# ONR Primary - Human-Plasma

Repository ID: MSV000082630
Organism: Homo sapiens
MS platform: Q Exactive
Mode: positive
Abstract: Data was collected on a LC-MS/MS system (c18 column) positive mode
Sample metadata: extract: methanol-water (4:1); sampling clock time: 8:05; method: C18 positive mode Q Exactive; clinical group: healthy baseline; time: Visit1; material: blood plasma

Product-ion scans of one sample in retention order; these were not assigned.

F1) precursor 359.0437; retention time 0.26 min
1) 359.0435:100
2) 315.0533:5
3) 301.0377:13
4) 287.0584:17
5) 283.0268:2
6) 271.0645:2
7) 270.0503:2
8) 269.0480:56
9) 257.0480:8
10) 255.0323:9
11) 243.0330:2
12) 226.0057:3
13) 204.0242:15
14) 199.9903:19
15) 189.0609:3
16) 175.0453:2
17) 160.0345:3
18) 146.0186:4
19) 138.0525:5
20) 134.0188:4
21) 132.0030:11
22) 62.9821:10

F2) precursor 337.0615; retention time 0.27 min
1) 337.0613:100
2) 279.0559:17
3) 261.0455:3
4) 247.0661:7
5) 233.0507:6
6) 221.0873:6
7) 221.0522:2
8) 217.0559:7
9) 204.0242:28
10) 203.0764:15
11) 189.0612:2
12) 178.0085:6
13) 175.0453:10
14) 164.0293:4
15) 162.0502:2
16) 160.0344:4
17) 146.0186:5
18) 138.0524:7
19) 132.0031:17
20) 80.9479:3
21) 72.0810:2
22) 62.9821:4

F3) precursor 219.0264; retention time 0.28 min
1) 203.0402:2
2) 202.0564:2
3) 177.0608:29
4) 172.9526:3
5) 162.0500:4
6) 160.0337:1
7) 159.0504:40
8) 135.0074:1
9) 134.9965:3
10) 130.1230:1
11) 116.9856:7
12) 98.9753:7
13) 90.9766:25
14) 87.9770:3
15) 86.9930:4
16) 84.9597:1
17) 82.9449:100
18) 80.9480:3
19) 62.9821:8

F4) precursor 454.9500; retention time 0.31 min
1) 454.9492:8
2) 437.8857:2
3) 437.3032:1
4) 426.9899:2
5) 418.9818:29
6) 408.9831:3
7) 397.9952:7
8) 396.9906:100
9) 389.7172:1
10) 381.0229:3
11) 258.1959:2
12) 168.8235:2
13) 164.9297:2
14) 127.9102:1
15) 112.8957:2
16) 98.9190:2
17) 96.9218:9
18) 82.9450:1
19) 80.9480:44

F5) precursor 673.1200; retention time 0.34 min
1) 673.1161:2
2) 578.9476:1
3) 381.0254:33
4) 359.0426:2
5) 338.0636:2
6) 337.0614:100
7) 316.0822:2
8) 315.0791:69
9) 279.0541:4
10) 255.0311:2
11) 247.0665:2
12) 204.0241:11
13) 203.0768:4
14) 199.9903:10
15) 197.1009:1
16) 138.0515:1
17) 132.0030:2

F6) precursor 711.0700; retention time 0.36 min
1) 651.6179:6
2) 600.3223:7
3) 443.2378:6
4) 406.7119:6
5) 404.0748:6
6) 378.8680:7
7) 353.0370:7
8) 337.0611:100
9) 299.7357:6
10) 204.0242:24
11) 203.0765:23
12) 169.1060:6
13) 128.9831:6
14) 116.0810:6

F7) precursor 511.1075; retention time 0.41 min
1) 493.9572:3
2) 448.4973:3
3) 367.8483:3
4) 332.0467:5
5) 331.0446:100
6) 305.0648:12
7) 287.0544:40
8) 269.0439:6
9) 266.1159:3
10) 243.0650:19
11) 225.0550:23
12) 145.9941:3
13) 120.0069:2
14) 71.9458:3
15) 56.9654:3
16) 52.9193:2

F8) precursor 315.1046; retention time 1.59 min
1) 315.1053:100
2) 216.1245:19
3) 82.0444:7
4) 72.9521:7

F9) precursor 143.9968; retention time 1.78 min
1) 138.9908:1
2) 122.0191:53
3) 121.0275:2
4) 120.9807:12
5) 120.0235:53
6) 104.0090:1
7) 102.9702:28
8) 102.0130:3
9) 98.0963:3
10) 97.0076:21
11) 84.9597:100
12) 78.9972:4
13) 56.9652:1

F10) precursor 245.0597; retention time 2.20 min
1) 237.2792:4
2) 217.0389:17
3) 199.0278:100
4) 181.0167:34
5) 165.9947:5
6) 163.0060:5
7) 160.9451:4
8) 127.1070:5
9) 86.0965:35
10) 68.9865:4

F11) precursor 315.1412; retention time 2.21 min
1) 315.1406:100
2) 102.0913:17
3) 90.1039:3
4) 86.0520:3
5) 67.0306:2
6) 57.0472:3

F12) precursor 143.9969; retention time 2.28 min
1) 143.9969:1
2) 122.0191:75
3) 121.0268:1
4) 120.9809:11
5) 120.0235:80
6) 102.9702:26
7) 102.0131:5
8) 98.0967:1
9) 97.0076:34
10) 84.9597:100
11) 79.0182:2
12) 78.9971:6
13) 71.9522:1
14) 60.9868:1
15) 60.9579:2
16) 56.9651:1

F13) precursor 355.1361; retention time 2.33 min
1) 355.1362:100
2) 323.0628:7
3) 296.8302:6
4) 224.2535:6
5) 191.1249:6
6) 190.1230:41
7) 62.9795:5

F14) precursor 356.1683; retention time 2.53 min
1) 356.1691:100
2) 186.2298:4
3) 90.9767:3
4) 69.0005:3
5) 55.9346:2
6) 52.0640:3

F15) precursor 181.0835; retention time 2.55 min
1) 181.0839:15
2) 157.9943:4
3) 150.0547:5
4) 148.9616:13
5) 140.9510:16
6) 140.0682:21
7) 139.9875:18
8) 134.0122:18
9) 116.9971:6
10) 116.9721:67
11) 116.0015:31
12) 97.9912:32
13) 58.9610:5
14) 56.9653:100

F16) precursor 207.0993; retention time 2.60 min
1) 207.0992:60
2) 162.0073:3
3) 143.9968:34
4) 125.9861:10
5) 120.9807:6
6) 102.9702:14
7) 84.9597:100
8) 84.0500:2
9) 65.9254:2
10) 60.9697:2
11) 57.9053:2

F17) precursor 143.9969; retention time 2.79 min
1) 138.9908:1
2) 122.0191:92
3) 121.9661:2
4) 121.0274:1
5) 120.9807:9
6) 120.0234:77
7) 104.0086:1
8) 102.9703:19
9) 102.0129:4
10) 98.0964:1
11) 97.0076:30
12) 88.0231:5
13) 84.9597:100
14) 79.0181:4
15) 78.9970:6
16) 71.9519:1
17) 60.9868:1
18) 60.9580:6
19) 56.9651:1

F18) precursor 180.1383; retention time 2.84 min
1) 180.1379:83
2) 166.0770:2
3) 161.0958:2
4) 158.8732:1
5) 152.0223:2
6) 140.0676:5
7) 139.9882:2
8) 134.0124:21
9) 123.0680:4
10) 121.1004:1
11) 119.0852:2
12) 116.9718:15
13) 116.0018:39
14) 113.9633:2
15) 97.9912:44
16) 72.9371:1
17) 68.9220:1
18) 65.9107:1
19) 56.9652:100

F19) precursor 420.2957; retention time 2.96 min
1) 420.2954:100
2) 338.2157:23
3) 233.8061:4
4) 184.2111:4
5) 147.8924:3

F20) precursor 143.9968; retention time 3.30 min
1) 122.0191:100
2) 121.9661:3
3) 120.9807:12
4) 120.0235:73
5) 104.0079:2
6) 102.9703:23
7) 102.0124:4
8) 98.0962:1
9) 97.0075:31
10) 88.0231:9
11) 85.0285:1
12) 84.9597:90
13) 79.0179:10
14) 78.9971:5
15) 74.8915:1
16) 71.9519:1
17) 61.0078:1
18) 60.9580:8
19) 56.9653:2

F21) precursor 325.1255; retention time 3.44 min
1) 325.1255:100
2) 165.0999:7

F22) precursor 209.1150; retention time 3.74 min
1) 209.1155:94
2) 149.0594:10
3) 143.9965:27
4) 135.0798:10
5) 120.8808:6
6) 114.8393:7
7) 102.9702:7
8) 96.8640:6
9) 84.9597:100
10) 74.9126:5
11) 56.9763:5

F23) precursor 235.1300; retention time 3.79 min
1) 235.1299:100
2) 196.0935:8
3) 195.0017:6
4) 189.0438:6
5) 133.0648:6
6) 102.0552:6
7) 85.0075:5
8) 68.0073:5
9) 60.0147:5

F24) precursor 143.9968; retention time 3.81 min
1) 138.8808:1
2) 132.0819:1
3) 122.0192:100
4) 121.9661:5
5) 120.9806:7
6) 120.0235:64
7) 103.9721:1
8) 102.9701:23
9) 102.0130:2
10) 98.0963:1
11) 97.9911:1
12) 97.0076:25
13) 88.0232:16
14) 84.9597:79
15) 79.0180:27
16) 74.0310:1
17) 70.0128:2
18) 60.9581:11
19) 56.9653:2

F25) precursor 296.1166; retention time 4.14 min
1) 291.1114:32
2) 273.0997:51
3) 255.0898:34
4) 250.9385:67
5) 232.9281:100
6) 222.9445:7
7) 214.9182:24
8) 204.9331:31
9) 186.9229:9
10) 176.9389:11
11) 158.9285:7
12) 125.9749:6
13) 84.9598:28
14) 81.9671:6

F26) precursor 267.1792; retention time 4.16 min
1) 267.1785:100
2) 249.1123:3
3) 225.1129:5
4) 207.1469:23
5) 180.9830:3
6) 144.9290:3
7) 137.0163:3
8) 131.9014:3
9) 95.8714:2
10) 83.0216:19
11) 69.9769:3

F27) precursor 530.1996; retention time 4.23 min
1) 443.1396:100
2) 425.1285:31
3) 407.1216:7
4) 327.1626:8
5) 277.9933:8
6) 213.9691:27
7) 195.9588:30
8) 190.9531:36
9) 172.9424:45
10) 154.9320:8
11) 116.8457:7
12) 89.0890:5

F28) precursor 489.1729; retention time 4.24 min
1) 444.1471:6
2) 443.1411:100
3) 425.1299:40
4) 407.1193:10
5) 345.1744:20
6) 327.1627:10
7) 305.7035:5
8) 303.0823:5
9) 213.9689:8
10) 190.9530:10
11) 172.9424:28
12) 118.1224:4
13) 59.0695:4

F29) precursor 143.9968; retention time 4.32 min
1) 134.0119:1
2) 122.0191:100
3) 121.9660:11
4) 121.0268:2
5) 120.9806:8
6) 120.0235:45
7) 102.9701:18
8) 102.0127:2
9) 98.0966:2
10) 97.0076:25
11) 88.0232:23
12) 85.9203:1
13) 84.9597:69
14) 79.0180:37
15) 70.0128:3
16) 62.9293:1
17) 60.9870:1
18) 60.9580:12
19) 56.9652:6

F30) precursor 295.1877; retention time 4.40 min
1) 295.1858:100
2) 193.9420:4
3) 169.1039:5
4) 138.1109:4

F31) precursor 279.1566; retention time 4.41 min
1) 279.1565:100
2) 204.0428:6
3) 80.9478:18

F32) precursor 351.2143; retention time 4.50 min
1) 351.2150:100
2) 305.1272:42
3) 287.1161:45
4) 269.1062:8
5) 90.0543:6
6) 54.9913:5

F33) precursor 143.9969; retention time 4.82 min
1) 122.0192:89
2) 121.9662:100
3) 120.9808:3
4) 120.9647:6
5) 120.0235:33
6) 104.0085:2
7) 103.9557:9
8) 102.9702:14
9) 97.0287:2
10) 97.0076:20
11) 88.0232:32
12) 84.9598:71
13) 79.0181:54
14) 78.9970:2
15) 70.0129:3
16) 62.9294:15
17) 60.9581:8
18) 56.9652:7

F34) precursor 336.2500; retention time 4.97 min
1) 336.2517:100
2) 304.2272:14
3) 276.2282:7
4) 189.8581:7
5) 105.0699:25

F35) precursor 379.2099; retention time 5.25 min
1) 379.2081:55
2) 334.1595:9
3) 333.1587:100
4) 315.1477:79
5) 297.1368:30

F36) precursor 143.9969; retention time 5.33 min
1) 132.1039:2
2) 122.0192:71
3) 121.9661:100
4) 120.9807:7
5) 120.9648:7
6) 120.0235:22
7) 104.0092:2
8) 103.9555:7
9) 102.9703:14
10) 102.0135:2
11) 97.0076:10
12) 88.0232:50
13) 84.9598:57
14) 79.0180:74
15) 70.0129:8
16) 62.9295:16
17) 60.9580:11
18) 56.9653:8

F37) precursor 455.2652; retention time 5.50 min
1) 391.2396:7
2) 291.2319:16
3) 291.1967:15
4) 193.1222:54
5) 187.0796:7
6) 185.0796:7
7) 130.1384:9
8) 129.0539:7
9) 101.0596:100
10) 90.9407:6

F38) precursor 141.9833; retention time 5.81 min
1) 134.0242:2
2) 131.9740:8
3) 120.0238:10
4) 118.9673:100
5) 113.9636:11
6) 108.9580:3
7) 100.9568:3
8) 90.9476:11
9) 88.0232:43
10) 83.0857:3
11) 79.0180:41
12) 75.0997:4
13) 72.9374:16
14) 71.0645:2
15) 70.0128:10
16) 60.9580:11
17) 60.0446:2
18) 59.9306:14
19) 58.9610:9
20) 56.9653:3
21) 56.9427:5

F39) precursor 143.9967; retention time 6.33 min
1) 134.0117:3
2) 122.0190:32
3) 121.9660:100
4) 120.9645:10
5) 120.0233:11
6) 103.9553:9
7) 103.0540:4
8) 102.9700:10
9) 98.0968:3
10) 97.0075:4
11) 90.0188:2
12) 88.0232:63
13) 84.9597:36
14) 81.0143:2
15) 79.0179:90
16) 70.0128:10
17) 62.9293:18
18) 60.9580:13
19) 59.8975:2
20) 56.9652:12
21) 55.0544:2

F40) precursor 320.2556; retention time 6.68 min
1) 320.2574:100
2) 260.1807:7
3) 180.9947:7
4) 173.9157:6
5) 97.9498:7
6) 80.9479:8

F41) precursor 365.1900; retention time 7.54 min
1) 347.2969:5
2) 343.1782:3
3) 337.1665:6
4) 320.1590:7
5) 319.1564:94
6) 302.1493:4
7) 301.1454:100
8) 299.1293:32
9) 283.1348:12
10) 281.1187:27
11) 279.1031:15
12) 95.0858:3
13) 95.0490:4
14) 90.9475:3
15) 81.0697:3
16) 74.9376:3
17) 72.9374:4

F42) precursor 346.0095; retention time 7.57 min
1) 302.0192:26
2) 174.0089:7
3) 132.9454:8
4) 112.0991:74
5) 72.9372:6
6) 62.9822:100

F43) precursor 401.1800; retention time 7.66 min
1) 363.9198:7
2) 343.2216:100
3) 311.2931:50
4) 252.8287:7
5) 225.0980:6
6) 95.0851:8
7) 80.9474:7
8) 52.0192:5

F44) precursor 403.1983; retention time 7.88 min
1) 345.2369:100
2) 344.2235:12
3) 343.2222:38
4) 342.8484:9
5) 174.8550:7
6) 77.0008:6
7) 62.9820:14

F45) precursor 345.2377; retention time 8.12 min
1) 345.2374:100
2) 302.0189:16
3) 252.8818:4
4) 116.9504:5
5) 112.0997:34
6) 111.8462:4
7) 77.9256:3
8) 72.9374:5
9) 70.0655:5
10) 62.9822:4

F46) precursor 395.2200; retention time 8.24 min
1) 367.1974:16
2) 349.1892:52
3) 331.1772:100
4) 330.1799:36
5) 313.1656:33
6) 203.0209:25
7) 199.0268:15
8) 191.0212:21
9) 189.0056:74
10) 187.0260:23
11) 185.0106:18
12) 181.0527:9
13) 177.0056:41
14) 174.9899:90
15) 173.0108:52
16) 170.9950:15
17) 158.9952:28
18) 157.0157:17
19) 145.0158:22
20) 131.0001:21
21) 116.9846:22
22) 116.9719:38

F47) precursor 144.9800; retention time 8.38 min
1) 144.9821:3
2) 121.9660:100
3) 120.9650:3
4) 103.9554:10
5) 62.9294:20

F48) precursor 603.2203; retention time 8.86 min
1) 408.3530:3
2) 371.9865:3
3) 370.8635:3
4) 317.0905:15
5) 309.1206:18
6) 307.1004:3
7) 292.1127:3
8) 291.1100:100
9) 273.0993:3
10) 208.8935:3
11) 57.0402:2

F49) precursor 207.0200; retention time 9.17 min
1) 184.0011:11
2) 166.0968:2
3) 165.9910:6
4) 165.1137:9
5) 165.1014:1
6) 156.9910:4
7) 148.0862:2
8) 142.9745:1
9) 133.9746:38
10) 131.9742:2
11) 124.0870:4
12) 116.9715:4
13) 115.9640:100
14) 114.9651:1
15) 113.9634:5
16) 84.9459:1
17) 72.9374:1
18) 57.9188:1

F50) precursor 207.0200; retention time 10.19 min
1) 184.0018:10
2) 165.9910:7
3) 156.9910:3
4) 133.9746:34
5) 116.9720:3
6) 115.9640:100
7) 87.9248:1
8) 70.8914:1

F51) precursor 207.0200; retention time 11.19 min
1) 184.0014:10
2) 165.9918:6
3) 156.9905:4
4) 142.9757:1
5) 133.9746:41
6) 116.9720:4
7) 115.9640:100
8) 84.9458:2

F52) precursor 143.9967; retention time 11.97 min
1) 122.0191:30
2) 121.9660:100
3) 120.9796:5
4) 120.9648:24
5) 120.0235:7
6) 119.9672:4
7) 118.9671:4
8) 116.9717:3
9) 103.9554:11
10) 102.9701:13
11) 98.0967:4
12) 97.0283:3
13) 97.0076:6
14) 88.0231:55
15) 84.9597:60
16) 81.0144:2
17) 79.0180:84
18) 70.0128:12
19) 62.9294:18
20) 61.9281:3
21) 60.9581:10
22) 56.9652:15

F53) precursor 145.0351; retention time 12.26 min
1) 145.0354:1
2) 126.9557:1
3) 123.0230:1
4) 122.0191:100
5) 121.9661:24
6) 120.9808:1
7) 104.0088:1
8) 103.9555:2
9) 102.9702:3
10) 99.0439:3
11) 97.0075:9
12) 84.9597:13
13) 78.9969:2
14) 62.9294:4
